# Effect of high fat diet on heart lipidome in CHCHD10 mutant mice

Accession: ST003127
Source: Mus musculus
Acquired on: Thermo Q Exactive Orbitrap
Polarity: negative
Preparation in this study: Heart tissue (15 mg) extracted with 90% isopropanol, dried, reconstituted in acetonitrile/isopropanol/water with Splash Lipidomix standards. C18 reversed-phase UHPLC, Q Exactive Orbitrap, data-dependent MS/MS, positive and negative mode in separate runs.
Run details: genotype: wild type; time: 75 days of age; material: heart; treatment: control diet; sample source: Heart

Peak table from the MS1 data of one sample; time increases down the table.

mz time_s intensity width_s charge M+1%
756.5883 1263 5.0e5 20 1 46
840.5760 1263 2.8e5 9 1 59
872.5805 1263 2.5e5 8 1 54
946.6920 1263 2.4e5 11 1 69
737.5953 1263 2.3e5 13 1 53
1215.7835 1263 1.8e5 21 1 72
857.5674 1263 1.5e5 11 1 46
1463.9598 1263 1.3e5 20 1 82
866.5926 1263 1.3e5 15 1 68
908.6967 1263 1.1e5 9 - -
676.5891 1263 9.6e4 19 1 53
693.5795 1263 7.4e4 22 1 58
862.5537 1263 6.2e4 8 - -
922.6941 1263 5.3e4 5 - -
1237.7640 1263 5.0e4 13 1 60
1050.7555 1263 4.2e4 11 - -
763.6106 1264 3.5e5 15 - -
656.5846 1264 2.9e5 9 1 48
673.5744 1264 2.1e5 14 1 34
814.5593 1264 1.8e5 9 1 52
940.5677 1264 8.3e4 8 1 44
835.5830 1264 6.5e4 8 - -
646.5560 1264 6.3e4 18 1 53
882.5459 1264 5.2e4 8 - -
727.5445 1264 4.8e4 12 - -
925.5518 1264 4.7e4 9 - -
743.6088 1265 1.6e5 11 1 63
1004.7269 1265 1.5e5 9 1 52
831.5533 1265 1.1e5 11 1 44
765.6174 1265 5.5e4 13 - -
759.5485 1265 5.4e4 8 - -
904.7640 1265 4.6e4 9 - -
622.5360 1265 4.3e4 9 - -
928.6820 1267 1.7e5 12 1 34
889.7445 1267 8.9e4 11 1 48
659.5554 1267 5.7e4 9 - -
741.5580 1267 5.5e4 12 - -
896.6766 1267 5.4e4 8 - -
1012.6544 1267 4.4e4 8 - -
822.6030 1268 4.8e5 9 1 48
640.5447 1268 2.7e5 12 - -
653.5845 1268 2.0e5 9 1 34
563.5509 1268 1.9e5 9 1 44
877.6856 1268 1.5e5 7 - -
750.6366 1268 1.3e5 9 1 49
920.6768 1268 1.1e5 9 1 53
995.6649 1268 1.0e5 11 1 56
944.6682 1268 9.9e4 11 1 56
875.7286 1268 9.8e4 8 1 58
691.4642 1268 8.1e4 11 - -
857.7419 1268 5.7e4 8 1 79
1031.7339 1268 4.9e4 11 - -
990.6504 1268 4.3e4 6 - -
922.6595 1269 2.1e5 8 1 57
848.5826 1269 1.6e5 9 - -
1180.7941 1269 1.6e5 8 1 61
865.5707 1269 1.0e5 8 - -
792.5927 1269 9.1e4 8 1 60
709.5518 1269 8.7e4 12 1 54
609.1702 1269 4.8e4 7 - -
916.5667 1269 4.4e4 7 - -
871.6627 1270 3.7e5 11 1 63
742.5768 1270 9.3e4 13 1 50
718.5627 1270 7.7e4 9 - -
891.5864 1270 6.8e4 8 - -
1461.9435 1270 4.2e4 9 - -
764.6151 1271 1.8e5 15 - -
851.6686 1271 1.2e5 12 1 32
939.6817 1271 8.6e4 16 1 70
889.6878 1271 6.4e4 8 - -
823.6489 1271 6.0e4 14 1 58
969.6535 1271 5.8e4 9 - -
838.5593 1271 5.8e4 37 - -
891.6383 1271 4.4e4 6 - -
789.6264 1272 2.5e5 15 1 48
901.6634 1272 2.3e5 9 1 48
918.6559 1272 6.2e4 9 - -
951.7512 1272 6.1e4 17 1 58
877.7040 1274 3.4e5 9 1 50
613.5614 1274 7.8e4 7 - -
702.5732 1274 5.7e4 7 - -
675.6668 1274 4.9e4 11 - -
818.6296 1275 4.1e5 12 - -
896.6428 1275 3.1e5 12 1 91
924.6139 1275 8.2e4 13 1 67
1032.6174 1275 5.5e4 7 1 75
1043.6247 1275 5.4e4 12 1 83
903.6356 1276 2.7e5 12 1 55
998.6419 1276 2.0e5 12 1 60
947.6449 1276 1.7e5 8 1 53
1049.6397 1276 1.5e5 12 1 57
920.6276 1276 1.1e5 13 1 46
997.6277 1276 1.0e5 11 - -
1066.6277 1276 8.9e4 11 1 58
990.6026 1276 7.5e4 11 1 58
782.6529 1276 6.5e4 8 1 63
1015.6301 1276 6.3e4 9 - -
959.6588 1276 5.5e4 8 - -
993.6071 1276 5.4e4 9 1 57
919.6155 1276 5.2e4 11 - -
